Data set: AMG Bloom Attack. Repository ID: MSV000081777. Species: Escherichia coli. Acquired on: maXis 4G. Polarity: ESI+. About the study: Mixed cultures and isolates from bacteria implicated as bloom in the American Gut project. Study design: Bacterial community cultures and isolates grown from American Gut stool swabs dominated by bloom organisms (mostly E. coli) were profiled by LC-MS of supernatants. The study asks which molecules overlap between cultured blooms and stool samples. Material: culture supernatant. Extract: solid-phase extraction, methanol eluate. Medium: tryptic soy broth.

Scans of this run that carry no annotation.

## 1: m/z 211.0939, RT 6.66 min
m/z | Intensity
86.0744 | 244
98.0368 | 42
114.0632 | 72
126.0483 | 31
138.0945 | 66
153.0399 | 22
154.0349 | 66
183.1064 | 127
184.1033 | 42
211.0932 | 999

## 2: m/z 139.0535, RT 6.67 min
m/z | Intensity
79.0049 | 130
96.0414 | 88
110.0570 | 96
116.9440 | 61
120.0391 | 84
121.0495 | 80
139.0521 | 999

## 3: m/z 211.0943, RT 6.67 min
m/z | Intensity
86.0759 | 168
98.0508 | 27
114.0612 | 111
151.1028 | 33
154.0374 | 76
155.0366 | 37
156.1246 | 35
165.0982 | 54
183.1054 | 75
211.0947 | 999

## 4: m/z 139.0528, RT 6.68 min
m/z | Intensity
109.0479 | 35
120.0367 | 92
121.0544 | 168
139.0537 | 999

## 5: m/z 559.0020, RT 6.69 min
m/z | Intensity
224.9902 | 100
225.9921 | 25
226.9866 | 82
286.9424 | 38
299.0055 | 42
356.9911 | 28
357.0197 | 37
357.9839 | 32
373.0166 | 39
559.0009 | 999

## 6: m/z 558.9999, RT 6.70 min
m/z | Intensity
223.0093 | 31
225.0064 | 53
226.9854 | 26
284.9541 | 28
299.9967 | 28
354.9901 | 40
356.9788 | 57
371.0140 | 38
373.0073 | 44
559.0021 | 999

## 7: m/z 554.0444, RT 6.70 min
m/z | Intensity
223.0120 | 999
224.9892 | 832
226.9858 | 219
280.9824 | 172
285.9409 | 169
297.0124 | 228
298.9923 | 469
354.9882 | 674
371.0118 | 601
372.0143 | 330

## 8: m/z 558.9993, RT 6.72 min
m/z | Intensity
213.1001 | 74
223.0115 | 69
225.0167 | 83
227.0519 | 50
268.9756 | 50
286.9312 | 58
348.8839 | 50
360.0071 | 57
395.2081 | 50
559.0014 | 999

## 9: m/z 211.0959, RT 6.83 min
m/z | Intensity
86.0754 | 110
98.0355 | 100
99.0285 | 45
99.0654 | 41
111.0601 | 32
114.0651 | 30
153.0275 | 38
154.0405 | 71
183.1016 | 69
211.0970 | 999

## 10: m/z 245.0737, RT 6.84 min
m/z | Intensity
98.0366 | 191
120.0533 | 808
152.9966 | 161
153.0251 | 204
154.0419 | 148
185.0608 | 169
212.0950 | 408
217.0904 | 269
221.1189 | 165
245.0724 | 999

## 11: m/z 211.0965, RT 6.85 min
m/z | Intensity
81.0534 | 20
86.0761 | 154
114.0626 | 28
126.0184 | 21
138.0968 | 49
149.0733 | 21
183.1059 | 61
184.1138 | 28
194.0746 | 45
211.0967 | 999

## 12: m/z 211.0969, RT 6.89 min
m/z | Intensity
85.0171 | 25
86.0759 | 154
98.0392 | 43
114.0654 | 28
148.0816 | 21
154.0386 | 50
155.0488 | 27
175.0519 | 21
183.1092 | 98
211.0962 | 999

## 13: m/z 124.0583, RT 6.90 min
m/z | Intensity
105.0172 | 34
106.0288 | 80
115.9323 | 100
124.0591 | 999

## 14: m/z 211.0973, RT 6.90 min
m/z | Intensity
86.0764 | 157
87.0795 | 50
98.0361 | 134
99.0427 | 39
135.0563 | 28
138.0225 | 30
138.0973 | 66
155.0436 | 70
183.1045 | 70
211.0976 | 999

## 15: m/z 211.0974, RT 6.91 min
m/z | Intensity
86.0772 | 184
98.0364 | 47
114.0651 | 59
135.9620 | 19
137.0427 | 44
138.0961 | 25
153.0472 | 33
154.0402 | 102
183.1063 | 108
211.0970 | 999

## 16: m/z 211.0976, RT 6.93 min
m/z | Intensity
84.0630 | 23
85.0143 | 29
86.0749 | 159
98.0382 | 105
114.0663 | 66
126.0682 | 28
138.0974 | 55
154.0345 | 35
183.1033 | 52
211.0976 | 999

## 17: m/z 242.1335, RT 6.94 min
m/z | Intensity
85.0201 | 137
86.0760 | 141
113.0505 | 117
114.0388 | 114
141.0710 | 131
172.0513 | 131
197.1206 | 319
205.0783 | 121
225.1109 | 563
242.1328 | 999

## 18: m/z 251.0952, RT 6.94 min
m/z | Intensity
93.0229 | 103
110.0477 | 258
111.0529 | 103
132.0598 | 109
166.0201 | 121
178.0950 | 407
204.0668 | 134
211.1027 | 94
227.0402 | 94
251.0944 | 999

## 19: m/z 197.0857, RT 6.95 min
m/z | Intensity
98.0395 | 87
124.0875 | 48
140.9214 | 36
149.0738 | 35
154.0422 | 33
169.0959 | 126
173.9335 | 31
178.0457 | 52
180.0466 | 30
197.0850 | 999

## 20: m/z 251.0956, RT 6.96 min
m/z | Intensity
82.0325 | 121
110.0505 | 428
122.0509 | 103
177.0673 | 93
178.0806 | 100
189.9573 | 114
221.0224 | 111
234.0709 | 121
239.1015 | 96
251.0982 | 999

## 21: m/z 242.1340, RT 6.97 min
m/z | Intensity
84.0610 | 247
112.0494 | 117
113.0094 | 105
144.0640 | 75
152.1127 | 75
170.0618 | 92
182.0590 | 77
225.1127 | 999
226.1135 | 135
242.1354 | 663

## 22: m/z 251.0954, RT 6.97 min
m/z | Intensity
107.0345 | 97
110.0455 | 236
133.9431 | 76
165.0627 | 81
167.0798 | 104
191.9655 | 76
196.1315 | 81
211.0985 | 130
223.1038 | 127
251.0973 | 999

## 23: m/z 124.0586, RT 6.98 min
m/z | Intensity
82.0462 | 90
98.9391 | 77
124.0583 | 999

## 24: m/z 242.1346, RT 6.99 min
m/z | Intensity
84.0618 | 96
110.0299 | 82
114.0863 | 85
141.0730 | 217
181.0509 | 82
197.1229 | 99
199.1047 | 85
225.1115 | 618
228.8334 | 71
242.1310 | 999

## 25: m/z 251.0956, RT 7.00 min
m/z | Intensity
82.9302 | 56
92.8833 | 56
110.0357 | 68
157.0919 | 58
166.0266 | 121
190.0553 | 98
220.7756 | 82
228.1240 | 77
236.0599 | 70
251.0982 | 999

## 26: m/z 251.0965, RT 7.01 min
m/z | Intensity
82.0340 | 92
95.0322 | 85
110.0421 | 208
125.0393 | 116
159.0587 | 78
185.9365 | 92
190.0948 | 72
191.0826 | 75
219.1108 | 102
251.0945 | 999

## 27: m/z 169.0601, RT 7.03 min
m/z | Intensity
102.9455 | 120
113.0824 | 90
120.0530 | 107
141.0681 | 47
156.0344 | 146
166.0319 | 124
169.0634 | 999

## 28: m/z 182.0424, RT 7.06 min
m/z | Intensity
114.0276 | 68
118.0372 | 101
125.0448 | 52
139.0475 | 85
147.0548 | 77
154.0533 | 77
155.0878 | 278
156.0265 | 117
182.0404 | 999

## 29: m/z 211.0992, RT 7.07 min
m/z | Intensity
86.0771 | 163
98.0392 | 103
114.0662 | 32
115.0615 | 28
138.0974 | 55
154.0412 | 141
167.1190 | 29
183.1121 | 76
184.1194 | 31
211.0999 | 999

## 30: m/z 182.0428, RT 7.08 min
m/z | Intensity
83.0436 | 104
121.0428 | 121
125.0444 | 114
127.0930 | 270
138.0343 | 173
153.1049 | 156
163.0509 | 121
163.0886 | 121
165.0961 | 111
182.0415 | 999

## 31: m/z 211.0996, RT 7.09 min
m/z | Intensity
86.0766 | 169
98.0390 | 79
114.0661 | 60
137.0628 | 22
154.0441 | 66
168.1041 | 22
183.1092 | 83
189.0399 | 23
193.0258 | 24
211.0985 | 999

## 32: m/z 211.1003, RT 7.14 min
m/z | Intensity
86.0773 | 156
98.0377 | 60
114.0679 | 16
154.0402 | 43
155.1182 | 31
181.9505 | 17
183.1090 | 91
184.1157 | 21
194.0822 | 20
211.1006 | 999

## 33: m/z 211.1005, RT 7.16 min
m/z | Intensity
86.0775 | 226
87.0806 | 31
98.0377 | 115
113.0487 | 34
114.0680 | 65
140.1152 | 43
153.0325 | 33
154.0461 | 38
183.1139 | 26
211.1012 | 999

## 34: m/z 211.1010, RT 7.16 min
m/z | Intensity
86.0787 | 180
97.0449 | 13
98.0386 | 63
114.0678 | 22
138.0993 | 40
153.0276 | 13
154.0398 | 38
166.0941 | 13
183.1138 | 37
211.1007 | 999

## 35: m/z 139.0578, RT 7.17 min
m/z | Intensity
80.9245 | 104
109.0555 | 66
121.0503 | 178
125.9327 | 64
125.9970 | 98
139.0587 | 999

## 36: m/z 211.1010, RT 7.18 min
m/z | Intensity
84.9379 | 16
86.0767 | 136
98.0394 | 77
99.0302 | 18
114.0698 | 34
125.0391 | 34
137.0813 | 16
154.0389 | 51
183.1146 | 53
211.1004 | 999

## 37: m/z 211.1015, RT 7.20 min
m/z | Intensity
86.0776 | 139
87.0820 | 53
98.0385 | 123
114.0653 | 20
149.8687 | 22
154.0417 | 58
180.0272 | 20
183.1142 | 112
194.0877 | 24
211.1018 | 999

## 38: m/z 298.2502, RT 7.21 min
m/z | Intensity
115.9409 | 22
116.0832 | 29
121.0773 | 22
180.0320 | 39
181.0396 | 34
239.1874 | 25
249.7919 | 26
256.8539 | 29
261.0084 | 22
298.2496 | 999

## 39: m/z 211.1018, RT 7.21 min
m/z | Intensity
86.0782 | 154
87.0811 | 53
98.0417 | 38
114.0700 | 50
138.0987 | 61
183.1117 | 57
184.1167 | 29
194.0790 | 36
202.0324 | 22
211.1019 | 999

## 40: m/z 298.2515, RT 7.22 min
m/z | Intensity
116.0801 | 110
160.9906 | 101
173.9312 | 123
180.0267 | 84
221.8413 | 132
255.0432 | 106
256.1856 | 92
256.2130 | 357
257.1996 | 132
298.2494 | 999

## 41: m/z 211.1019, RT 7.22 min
m/z | Intensity
86.0785 | 199
87.0814 | 21
96.0231 | 20
98.0392 | 40
138.1016 | 58
139.1074 | 23
154.0477 | 53
183.1191 | 50
188.1455 | 20
211.1017 | 999

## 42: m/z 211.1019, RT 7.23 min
m/z | Intensity
86.0777 | 133
96.0148 | 17
98.0406 | 43
114.0660 | 34
125.0485 | 20
154.0437 | 56
155.1216 | 34
156.1229 | 20
183.1139 | 97
211.1018 | 999

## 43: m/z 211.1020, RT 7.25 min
m/z | Intensity
86.0763 | 98
98.0406 | 101
99.0723 | 23
114.0664 | 44
127.0637 | 36
138.1005 | 23
155.0441 | 24
183.1124 | 125
193.0527 | 24
211.1032 | 999

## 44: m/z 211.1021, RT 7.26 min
m/z | Intensity
86.0783 | 262
87.0786 | 28
98.0360 | 123
114.0671 | 29
120.9408 | 28
138.0969 | 56
154.0436 | 54
183.1127 | 71
185.1314 | 36
211.1029 | 999

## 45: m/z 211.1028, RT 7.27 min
m/z | Intensity
86.0766 | 117
87.0801 | 17
98.0395 | 71
127.0594 | 20
154.0423 | 52
155.1248 | 25
177.0639 | 18
183.1122 | 28
183.1287 | 25
211.1027 | 999

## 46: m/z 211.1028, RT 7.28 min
m/z | Intensity
86.0784 | 212
127.0617 | 26
128.0080 | 29
138.0985 | 41
139.0561 | 33
140.1204 | 27
154.0437 | 34
155.1309 | 53
183.1114 | 50
211.1026 | 999

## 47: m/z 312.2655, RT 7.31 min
m/z | Intensity
88.0566 | 166
95.0692 | 20
108.0275 | 25
182.0548 | 18
264.9986 | 19
270.9462 | 17
277.1340 | 30
308.1827 | 17
310.2368 | 23
312.2672 | 999

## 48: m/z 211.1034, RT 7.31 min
m/z | Intensity
86.0790 | 224
98.0379 | 53
108.9941 | 24
154.0452 | 97
155.1217 | 26
165.0319 | 21
183.1153 | 53
184.1084 | 24
185.0457 | 21
211.1035 | 999

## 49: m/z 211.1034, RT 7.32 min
m/z | Intensity
86.0787 | 195
98.0393 | 108
114.0665 | 51
137.0635 | 31
138.1031 | 62
154.0445 | 38
183.1119 | 121
193.0847 | 68
194.0819 | 54
211.1036 | 999

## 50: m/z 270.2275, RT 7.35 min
m/z | Intensity
83.0696 | 29
85.0694 | 30
95.0668 | 36
96.0712 | 45
101.0484 | 29
119.9587 | 35
133.9474 | 40
139.0592 | 34
263.9853 | 33
270.2273 | 999

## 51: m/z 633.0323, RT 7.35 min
m/z | Intensity
223.0202 | 42
224.9988 | 69
227.0003 | 46
299.0031 | 83
301.0030 | 85
356.0022 | 66
356.9958 | 53
373.0245 | 62
447.0360 | 47
633.0297 | 999

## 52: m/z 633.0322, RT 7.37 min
m/z | Intensity
223.0235 | 43
224.9989 | 41
284.9568 | 40
299.0089 | 49
355.0033 | 51
356.9968 | 59
371.0282 | 41
372.0293 | 47
373.0316 | 65
633.0319 | 999

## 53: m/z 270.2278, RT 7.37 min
m/z | Intensity
84.0643 | 42
86.0759 | 45
111.0857 | 47
111.1042 | 79
147.0861 | 48
211.1022 | 31
270.2276 | 999

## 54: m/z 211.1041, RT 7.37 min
m/z | Intensity
86.0778 | 119
98.0386 | 63
114.0663 | 57
128.0647 | 18
154.0532 | 30
155.0486 | 18
155.1204 | 27
183.0810 | 28
183.1164 | 52
211.1029 | 999

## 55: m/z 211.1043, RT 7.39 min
m/z | Intensity
86.0783 | 205
98.0397 | 60
114.0707 | 55
138.0755 | 31
138.1020 | 142
154.0431 | 97
166.0584 | 28
182.0711 | 27
183.1133 | 60
211.1044 | 999

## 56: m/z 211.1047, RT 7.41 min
m/z | Intensity
86.0652 | 39
86.0799 | 120
98.0420 | 45
114.0715 | 30
154.0473 | 61
155.0488 | 28
155.1223 | 32
165.1378 | 24
183.1104 | 55
211.1040 | 999

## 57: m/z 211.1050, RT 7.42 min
m/z | Intensity
86.0795 | 139
98.0410 | 133
114.0681 | 60
115.0370 | 23
138.1016 | 23
152.0306 | 27
153.0364 | 30
155.1296 | 29
183.1201 | 56
211.1061 | 999

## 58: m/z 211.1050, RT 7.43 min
m/z | Intensity
86.0798 | 115
98.0423 | 39
114.0710 | 39
127.0647 | 20
138.1026 | 42
154.0450 | 25
155.1216 | 18
166.0918 | 23
183.1170 | 62
211.1051 | 999

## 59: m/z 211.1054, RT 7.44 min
m/z | Intensity
86.0798 | 113
87.0825 | 15
98.0402 | 49
114.0692 | 21
126.0849 | 16
135.0843 | 16
138.1009 | 41
154.0445 | 33
183.1148 | 60
211.1052 | 999

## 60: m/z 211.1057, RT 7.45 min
m/z | Intensity
86.0806 | 162
98.0402 | 159
114.0698 | 30
138.0632 | 15
155.1254 | 19
164.0385 | 23
170.1570 | 17
171.0725 | 21
183.1172 | 77
211.1060 | 999

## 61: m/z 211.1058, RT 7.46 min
m/z | Intensity
86.0800 | 135
87.0832 | 57
95.0604 | 35
98.0424 | 105
114.0699 | 59
127.0616 | 29
154.0480 | 80
183.1190 | 67
194.0859 | 51
211.1063 | 999

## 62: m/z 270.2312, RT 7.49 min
m/z | Intensity
97.0829 | 106
155.0577 | 106
180.0705 | 103
188.9065 | 70
212.1152 | 50
224.9424 | 70
241.0990 | 113
270.2321 | 999

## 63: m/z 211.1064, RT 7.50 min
m/z | Intensity
86.0782 | 172
87.0824 | 25
97.0469 | 25
98.0423 | 76
108.0209 | 23
114.0715 | 81
154.0419 | 42
183.1163 | 85
186.9526 | 28
211.1068 | 999

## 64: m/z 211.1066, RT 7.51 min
m/z | Intensity
86.0795 | 259
98.0400 | 94
114.0694 | 44
126.0544 | 30
138.1033 | 108
154.0470 | 62
155.0536 | 46
155.1263 | 70
183.1172 | 118
211.1055 | 999

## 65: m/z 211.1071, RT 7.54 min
m/z | Intensity
86.0793 | 143
98.0416 | 150
114.0708 | 63
140.1117 | 41
154.0464 | 39
155.0512 | 45
155.1285 | 62
169.0492 | 34
183.1139 | 49
211.1071 | 999

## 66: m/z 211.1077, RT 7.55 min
m/z | Intensity
86.0778 | 118
98.0409 | 39
114.0699 | 56
149.0839 | 19
154.0468 | 17
155.1288 | 56
183.1147 | 70
192.1611 | 19
209.1002 | 17
211.1086 | 999

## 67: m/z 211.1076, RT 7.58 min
m/z | Intensity
86.0816 | 145
98.0376 | 64
154.0464 | 56
164.0779 | 34
166.0689 | 46
166.1010 | 36
183.1187 | 119
193.0620 | 35
209.0946 | 40
211.1084 | 999

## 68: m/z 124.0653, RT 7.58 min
m/z | Intensity
102.9370 | 59
106.0546 | 62
112.0172 | 69
124.0651 | 999

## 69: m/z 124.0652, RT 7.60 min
m/z | Intensity
115.9445 | 40
124.0654 | 999

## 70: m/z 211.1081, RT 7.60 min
m/z | Intensity
86.0809 | 108
98.0419 | 52
100.0585 | 41
114.0707 | 40
125.0482 | 25
126.1067 | 18
139.1051 | 18
154.0473 | 54
167.0499 | 24
211.1091 | 999

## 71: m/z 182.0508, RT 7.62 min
m/z | Intensity
84.0241 | 80
97.0588 | 90
127.0731 | 97
138.0419 | 111
138.0854 | 111
140.0469 | 114
145.0476 | 77
153.1072 | 84
164.0485 | 114
182.0505 | 999

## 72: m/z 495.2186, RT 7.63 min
m/z | Intensity
80.9335 | 46
136.0534 | 77
200.0186 | 61
226.9017 | 48
242.2531 | 57
286.7560 | 59
309.1606 | 42
380.9124 | 59
454.0433 | 46
495.2189 | 999

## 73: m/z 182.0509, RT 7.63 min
m/z | Intensity
96.0163 | 105
137.0508 | 96
139.0487 | 125
140.0532 | 188
153.1049 | 125
154.0394 | 109
155.0934 | 92
164.0419 | 201
165.0772 | 113
182.0502 | 999

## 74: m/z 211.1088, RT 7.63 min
m/z | Intensity
86.0817 | 174
98.0393 | 108
127.0751 | 43
133.9913 | 31
138.1066 | 70
154.0417 | 45
155.1210 | 36
168.0417 | 43
183.1236 | 53
211.1073 | 999

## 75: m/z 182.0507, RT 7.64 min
m/z | Intensity
85.0567 | 92
123.0550 | 95
128.0294 | 89
138.0403 | 116
147.0273 | 116
153.1104 | 279
163.0331 | 89
164.0409 | 154
168.0580 | 101
182.0509 | 999

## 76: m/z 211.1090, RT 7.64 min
m/z | Intensity
86.0817 | 278
98.0420 | 98
100.0671 | 35
110.0410 | 33
154.0463 | 98
155.1288 | 57
168.1086 | 44
183.1167 | 126
185.0390 | 38
211.1091 | 999

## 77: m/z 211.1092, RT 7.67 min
m/z | Intensity
86.0808 | 117
98.0417 | 162
114.0692 | 57
126.0532 | 30
154.0440 | 51
155.1242 | 13
183.1165 | 75
184.1160 | 18
185.1374 | 17
211.1094 | 999

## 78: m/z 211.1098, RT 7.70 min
m/z | Intensity
86.0821 | 208
98.0399 | 89
114.0712 | 38
138.1088 | 34
154.0472 | 117
155.0520 | 37
167.1015 | 39
183.1259 | 59
194.0855 | 33
211.1098 | 999

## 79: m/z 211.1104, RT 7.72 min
m/z | Intensity
86.0804 | 97
98.0462 | 37
114.0736 | 37
139.1050 | 40
154.0460 | 105
155.0463 | 39
165.0239 | 33
174.0260 | 33
183.1207 | 63
211.1102 | 999

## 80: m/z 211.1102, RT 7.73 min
m/z | Intensity
86.0815 | 252
87.0863 | 20
98.0449 | 49
99.0488 | 20
114.0716 | 77
138.1024 | 24
154.0475 | 74
183.1168 | 79
194.0951 | 22
211.1105 | 999

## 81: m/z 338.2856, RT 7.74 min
m/z | Intensity
81.0557 | 105
83.0708 | 101
84.0741 | 107
86.0462 | 101
97.0838 | 218
111.0978 | 125
125.1121 | 176
139.1226 | 107
321.2661 | 441
338.2870 | 999

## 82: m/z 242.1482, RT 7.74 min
m/z | Intensity
113.0886 | 249
141.0811 | 243
141.1054 | 83
153.0414 | 112
156.9524 | 96
214.0853 | 80
225.0856 | 150
225.1257 | 523
226.1225 | 140
242.1455 | 999

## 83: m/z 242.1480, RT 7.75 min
m/z | Intensity
84.0658 | 178
85.0270 | 104
86.0804 | 111
113.0813 | 133
120.0577 | 104
120.0764 | 133
129.0827 | 96
141.0821 | 122
225.1216 | 174
242.1456 | 999

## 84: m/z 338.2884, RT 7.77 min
m/z | Intensity
83.0718 | 166
95.0702 | 80
97.0478 | 66
97.0832 | 73
109.0828 | 69
111.0631 | 66
111.0990 | 76
303.2553 | 154
321.2643 | 294
338.2893 | 999

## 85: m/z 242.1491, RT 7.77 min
m/z | Intensity
86.0819 | 97
93.0548 | 81
113.0844 | 228
141.0803 | 165
197.0728 | 94
197.1347 | 162
210.8505 | 78
225.1220 | 478
226.1132 | 75
242.1483 | 999

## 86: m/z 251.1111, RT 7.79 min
m/z | Intensity
82.0385 | 64
83.0458 | 64
86.0798 | 56
110.0531 | 383
121.0165 | 81
149.1069 | 62
166.0400 | 64
167.0819 | 73
178.1048 | 185
251.1110 | 999

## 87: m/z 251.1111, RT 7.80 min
m/z | Intensity
86.0803 | 76
110.0543 | 175
178.0339 | 122
178.1099 | 65
195.0830 | 60
205.0882 | 55
211.1058 | 81
223.1248 | 196
247.8172 | 55
251.1098 | 999

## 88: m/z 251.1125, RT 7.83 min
m/z | Intensity
110.0519 | 495
111.0409 | 86
138.0680 | 100
141.9298 | 164
166.0358 | 104
166.0605 | 114
167.0903 | 100
175.9398 | 104
180.0354 | 104
251.1092 | 999

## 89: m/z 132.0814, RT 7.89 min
m/z | Intensity
86.0817 | 999
96.9966 | 532
105.9994 | 358
112.0038 | 238
116.9545 | 192

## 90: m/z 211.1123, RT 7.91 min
m/z | Intensity
79.0408 | 35
86.0831 | 149
98.0423 | 70
114.0752 | 107
137.0712 | 30
154.0539 | 87
166.1057 | 31
183.1187 | 69
194.0879 | 28
211.1124 | 999

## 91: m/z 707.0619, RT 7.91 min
m/z | Intensity
223.0278 | 45
225.0101 | 52
284.9663 | 52
356.0206 | 45
357.0172 | 48
371.0445 | 82
373.0446 | 76
431.0246 | 46
447.0584 | 50
707.0629 | 999

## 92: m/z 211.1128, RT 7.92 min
m/z | Intensity
86.0816 | 334
87.0859 | 57
98.0449 | 28
112.0071 | 44
137.0801 | 41
138.1079 | 32
155.1278 | 50
183.1215 | 75
193.0459 | 72
211.1141 | 999

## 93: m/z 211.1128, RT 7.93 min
m/z | Intensity
86.0819 | 167
98.0440 | 137
114.0722 | 37
115.0758 | 38
138.0938 | 30
154.0425 | 29
155.1338 | 25
170.0433 | 31
183.1240 | 205
211.1125 | 999

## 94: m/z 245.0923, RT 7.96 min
m/z | Intensity
98.0465 | 190
121.0696 | 111
124.0648 | 344
130.0721 | 99
148.0648 | 103
154.0490 | 126
160.9543 | 111
197.1093 | 111
217.0894 | 111
245.0921 | 999

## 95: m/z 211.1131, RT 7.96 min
m/z | Intensity
86.0817 | 185
87.0851 | 54
98.0456 | 130
111.0762 | 31
113.0499 | 24
149.0596 | 28
154.0529 | 128
156.1152 | 27
183.1236 | 68
211.1126 | 999

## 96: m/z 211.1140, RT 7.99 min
m/z | Intensity
86.0824 | 164
87.0855 | 47
98.0441 | 55
114.0863 | 25
129.0813 | 31
138.1049 | 42
154.0469 | 40
177.0448 | 33
183.1254 | 116
211.1143 | 999

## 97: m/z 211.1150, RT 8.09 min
m/z | Intensity
86.0838 | 284
87.0893 | 42
98.0478 | 71
99.0490 | 23
114.0745 | 70
131.0083 | 23
138.1090 | 61
154.0509 | 118
195.0938 | 25
211.1129 | 999

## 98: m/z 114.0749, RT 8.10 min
m/z | Intensity
86.0858 | 107
89.9867 | 133
97.0904 | 81
98.9904 | 118
101.9958 | 92
107.9975 | 114
109.0035 | 88
114.0757 | 999

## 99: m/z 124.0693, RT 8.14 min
m/z | Intensity
83.0433 | 34
84.0504 | 17
106.0566 | 33
108.0317 | 53
124.0693 | 999

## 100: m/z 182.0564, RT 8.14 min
m/z | Intensity
121.0850 | 98
132.9484 | 95
135.0703 | 98
140.0253 | 91
140.0525 | 130
149.9473 | 95
153.1154 | 302
164.0473 | 215
165.0859 | 102
182.0563 | 999
